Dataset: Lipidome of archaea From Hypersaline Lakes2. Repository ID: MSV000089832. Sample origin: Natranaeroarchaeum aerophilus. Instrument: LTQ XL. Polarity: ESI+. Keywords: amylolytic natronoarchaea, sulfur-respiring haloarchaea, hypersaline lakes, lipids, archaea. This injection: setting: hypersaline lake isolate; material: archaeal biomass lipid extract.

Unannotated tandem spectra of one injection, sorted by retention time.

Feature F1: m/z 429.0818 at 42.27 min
>25% | 234.977,383.998
5-25% | 336.118,338.266,366.104,382.042,383.287,385.024,408.885,411.158,411.880
<5% | 337.220,410.092

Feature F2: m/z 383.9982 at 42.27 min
>25% | 338.235
5-25% | 336.159,339.189

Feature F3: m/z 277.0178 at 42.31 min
>25% | 216.897
5-25% | 198.817,258.957

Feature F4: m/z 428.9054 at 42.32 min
>25% | 234.943,384.031
5-25% | 336.230,338.148,366.076,382.058,385.040,408.890,410.989,411.859

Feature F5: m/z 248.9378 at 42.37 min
>25% | 230.955
5-25% | 188.839,246.886

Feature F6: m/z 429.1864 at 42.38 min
>25% | 234.975,384.103,411.847
5-25% | 336.235,338.206,366.088,381.888,382.967,385.058,408.904,410.978

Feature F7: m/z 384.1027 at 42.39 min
>25% | 338.126
5-25% | 336.175,337.437,339.260

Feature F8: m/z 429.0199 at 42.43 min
>25% | 234.969,384.051
5-25% | 336.130,338.216,366.074,382.035,383.179,385.074,408.946,409.983,411.164,411.986

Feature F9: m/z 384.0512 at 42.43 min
>25% | 338.183
5-25% | 336.207,339.258

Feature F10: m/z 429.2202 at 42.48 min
>25% | 234.947,383.983,411.804
5-25% | 336.210,338.160,366.018,382.066,385.080,411.040
<5% | 412.961

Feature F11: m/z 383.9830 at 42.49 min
>25% | 338.211
5-25% | 336.156,339.263

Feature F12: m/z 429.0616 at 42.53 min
>25% | 234.955,383.969
5-25% | 336.185,338.205,366.049,381.903,385.119,408.906,411.023,411.823
<5% | 410.050

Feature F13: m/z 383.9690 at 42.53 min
>25% | 338.193
5-25% | 336.200,339.265
<5% | 337.323

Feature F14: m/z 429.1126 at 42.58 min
>25% | 234.926,384.069,411.794
5-25% | 336.067,338.251,366.084,382.058,383.368,385.002,408.880,410.999
<5% | 410.003

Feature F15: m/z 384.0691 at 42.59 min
>25% | 338.200
5-25% | 336.132,339.208
<5% | 337.307

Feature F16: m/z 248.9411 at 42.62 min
>25% | 213.214,230.973

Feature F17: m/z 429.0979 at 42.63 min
>25% | 234.998,383.973,411.821
5-25% | 336.150,338.226,366.062,382.075,385.051,408.967,410.979

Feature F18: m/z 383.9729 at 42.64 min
>25% | 338.181
5-25% | 336.214,339.296

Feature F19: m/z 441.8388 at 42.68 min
>25% | 230.013,352.672,370.428,422.975,423.951,424.871
5-25% | 217.044,290.998,335.021,383.969,388.307,388.953,396.093,404.947,406.005,406.921,422.244,440.033

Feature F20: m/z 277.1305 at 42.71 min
>25% | 217.033
5-25% | 198.965,258.875

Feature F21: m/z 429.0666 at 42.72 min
>25% | 234.928,383.467,384.117,411.883
5-25% | 336.140,338.231,366.131,381.953,385.053,408.825,411.045
<5% | 409.984

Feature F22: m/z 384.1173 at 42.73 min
>25% | 338.142
5-25% | 336.134,339.252

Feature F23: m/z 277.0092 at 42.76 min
>25% | 217.013
5-25% | 258.945
<5% | 199.105

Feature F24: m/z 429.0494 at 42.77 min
>25% | 234.921,383.919
5-25% | 336.151,338.198,366.009,382.010,385.090,408.909,411.144,411.908
<5% | 410.067

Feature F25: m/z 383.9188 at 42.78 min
>25% | 338.161
5-25% | 336.140,339.206

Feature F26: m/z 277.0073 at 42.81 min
>25% | 216.989
5-25% | 198.989,230.997

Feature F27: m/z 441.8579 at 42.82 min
>25% | 229.918,335.027,352.857,370.744,406.396,422.180,422.999,424.034,424.964
5-25% | 249.036,291.097,350.191,384.027,394.185,396.019,404.921,407.100,440.056

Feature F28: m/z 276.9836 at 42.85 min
>25% | 217.036
5-25% | 199.069,258.982

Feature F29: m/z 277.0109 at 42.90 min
>25% | 216.994
5-25% | 258.939

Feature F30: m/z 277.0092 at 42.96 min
>25% | 217.028
5-25% | 198.961,231.104,259.116

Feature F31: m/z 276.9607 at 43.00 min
>25% | 217.055
5-25% | 199.021,258.931

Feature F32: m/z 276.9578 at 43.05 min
>25% | 217.064
5-25% | 199.004,231.073,259.099

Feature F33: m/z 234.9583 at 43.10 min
>25% | 217.029
5-25% | 199.110
<5% | 218.190

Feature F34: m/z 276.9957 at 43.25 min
>25% | 217.055
5-25% | 198.924,258.931

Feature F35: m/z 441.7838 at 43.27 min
>25% | 229.910,291.152,334.962,352.748,388.353,406.441,423.049,423.944,424.945
5-25% | 350.196,356.061,370.107,370.724,383.975,396.224,405.071,422.090,440.029

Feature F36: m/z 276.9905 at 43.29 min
>25% | 216.988
5-25% | 199.059,231.058,259.049

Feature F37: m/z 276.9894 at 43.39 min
>25% | 217.061
5-25% | 199.023,258.916

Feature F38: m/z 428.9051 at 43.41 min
>25% | 234.980,383.949
5-25% | 336.163,338.207,366.021,382.089,385.042,408.963,411.085,411.896
<5% | 410.193

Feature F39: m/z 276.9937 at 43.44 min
>25% | 217.039
5-25% | 198.971,259.124

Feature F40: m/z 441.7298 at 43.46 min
>25% | 229.851,291.032,352.650,388.265,422.031,423.040,424.009,424.944
5-25% | 334.992,380.934,384.055,388.921,394.127,396.185,404.915,406.142,406.938,440.087

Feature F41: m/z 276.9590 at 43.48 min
>25% | 217.081
5-25% | 199.007,258.945
<5% | 230.993

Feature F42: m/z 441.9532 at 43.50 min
>25% | 229.834,334.982,352.686,384.014,388.343,406.748,422.205,423.218,424.116,424.852
5-25% | 248.943,291.163,370.239,370.916,395.161,395.973,405.231,440.070

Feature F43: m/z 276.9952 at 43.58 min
>25% | 217.086
5-25% | 198.949,258.905

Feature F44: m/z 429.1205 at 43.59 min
>25% | 234.932,384.027,411.858
5-25% | 336.080,338.218,366.059,382.089,383.424,385.032,408.964,410.244,411.083

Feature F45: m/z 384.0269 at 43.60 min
>25% | 338.142
5-25% | 336.151,339.128

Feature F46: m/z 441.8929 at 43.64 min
>25% | 229.955,352.773,423.037,423.807,424.780
5-25% | 291.138,334.942,370.818,381.077,384.036,387.831,394.145,396.021,405.327,406.179,406.814,421.997,440.122

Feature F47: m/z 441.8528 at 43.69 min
>25% | 229.930,334.918,352.907,370.721,422.219,423.116,423.958,424.884
5-25% | 291.096,352.223,383.993,387.860,395.337,396.236,404.959,405.989,406.805,440.048

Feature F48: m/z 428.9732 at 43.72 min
>25% | 235.035,384.061,411.858
5-25% | 336.223,338.137,366.120,382.021,383.166,385.036,408.914,410.961
<5% | 409.989

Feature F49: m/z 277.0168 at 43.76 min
>25% | 216.981
5-25% | 231.005,259.076
<5% | 199.022

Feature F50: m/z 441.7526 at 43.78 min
>25% | 229.916,335.038,352.880,388.471,422.951,424.028,424.959
5-25% | 217.121,290.987,352.138,380.018,384.255,394.339,404.236,406.299,407.048,422.048,425.790

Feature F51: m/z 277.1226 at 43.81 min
>25% | 217.016
5-25% | 198.924,258.961

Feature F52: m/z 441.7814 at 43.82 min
>25% | 229.850,352.788,422.410,423.221,423.901,424.884
5-25% | 216.935,291.151,335.003,368.816,370.666,384.038,387.707,394.193,396.146,406.891,426.183,440.142

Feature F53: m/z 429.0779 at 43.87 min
>25% | 235.007,384.018,411.893
5-25% | 336.197,338.277,366.096,381.875,385.050,408.870,411.031
<5% | 409.994

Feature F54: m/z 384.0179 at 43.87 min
>25% | 338.137
5-25% | 336.214,339.322

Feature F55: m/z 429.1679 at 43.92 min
>25% | 234.984,384.120,411.835
5-25% | 336.119,338.193,366.099,381.930,383.459,385.124,408.876,409.971,411.007
<5% | 426.957

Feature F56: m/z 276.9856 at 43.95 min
>25% | 217.017
5-25% | 199.032,231.032,259.023

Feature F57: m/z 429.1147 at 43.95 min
>25% | 234.902,383.943,411.917
5-25% | 336.150,338.246,365.974,382.115,385.122,408.957,410.128,411.104
<5% | 337.319

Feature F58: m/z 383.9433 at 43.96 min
>25% | 338.240
5-25% | 336.114,337.346,339.159

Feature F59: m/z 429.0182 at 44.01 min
>25% | 234.951,383.983,411.877
5-25% | 336.120,338.231,366.124,382.022,385.013,408.826,410.044,411.055

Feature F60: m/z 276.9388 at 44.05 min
>25% | 217.027
5-25% | 199.074,231.013,259.005

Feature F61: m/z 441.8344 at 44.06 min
>25% | 229.830,334.930,352.906,370.375,406.213,423.058,423.984,424.875
5-25% | 291.131,352.295,381.040,384.102,388.057,396.037,407.009,421.992,425.940,440.058

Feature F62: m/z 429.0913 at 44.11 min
>25% | 235.009,383.934,411.850
5-25% | 336.079,338.267,366.107,382.046,385.026,408.908,411.080
<5% | 410.089

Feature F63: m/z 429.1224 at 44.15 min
>25% | 235.015,384.056,411.917
5-25% | 336.136,338.199,366.080,382.023,383.310,385.105,408.913,410.979
<5% | 409.894

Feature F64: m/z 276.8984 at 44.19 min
>25% | 217.067
5-25% | 199.049,259.032

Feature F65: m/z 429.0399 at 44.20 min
>25% | 234.961,384.084,411.943
5-25% | 336.141,338.184,366.053,382.034,383.431,385.095,408.886,411.070
<5% | 409.901

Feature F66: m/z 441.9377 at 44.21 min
>25% | 229.918,335.010,352.782,388.799,406.348,421.870,422.966,424.081,424.936
5-25% | 248.903,290.976,350.064,355.998,383.290,384.109,396.212,404.982,439.965

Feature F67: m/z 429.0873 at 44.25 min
>25% | 234.915,384.002,411.834
5-25% | 336.101,338.254,366.090,382.075,383.287,385.096,408.890,409.984,410.991

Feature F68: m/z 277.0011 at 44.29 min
>25% | 216.915
5-25% | 199.031,231.037,259.052

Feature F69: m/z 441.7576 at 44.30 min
>25% | 229.979,352.686,388.434,422.967,423.942,424.865
5-25% | 291.097,334.930,350.252,370.782,380.837,383.799,394.184,396.111,404.724,406.781,422.001,440.084

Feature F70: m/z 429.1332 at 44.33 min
>25% | 234.989,384.080,412.013
5-25% | 336.137,338.208,366.060,382.029,383.103,385.039,408.891,411.140
<5% | 409.952

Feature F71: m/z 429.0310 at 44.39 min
>25% | 234.950,384.101,411.954
5-25% | 336.239,338.167,366.065,381.989,383.253,385.092,408.909,411.107
<5% | 409.963

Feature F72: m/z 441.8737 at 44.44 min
>25% | 229.981,352.743,370.729,388.452,422.981,423.948,424.977
5-25% | 291.043,334.966,356.144,384.130,394.069,395.000,396.016,405.887,421.852,425.940,439.967

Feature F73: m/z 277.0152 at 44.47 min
>25% | 216.992
5-25% | 199.081,259.027

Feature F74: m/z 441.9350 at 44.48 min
>25% | 230.002,334.877,352.751,406.794,422.988,423.984,424.902
5-25% | 216.983,370.722,381.007,383.925,387.428,388.817,394.264,405.039,421.924,425.907,440.064
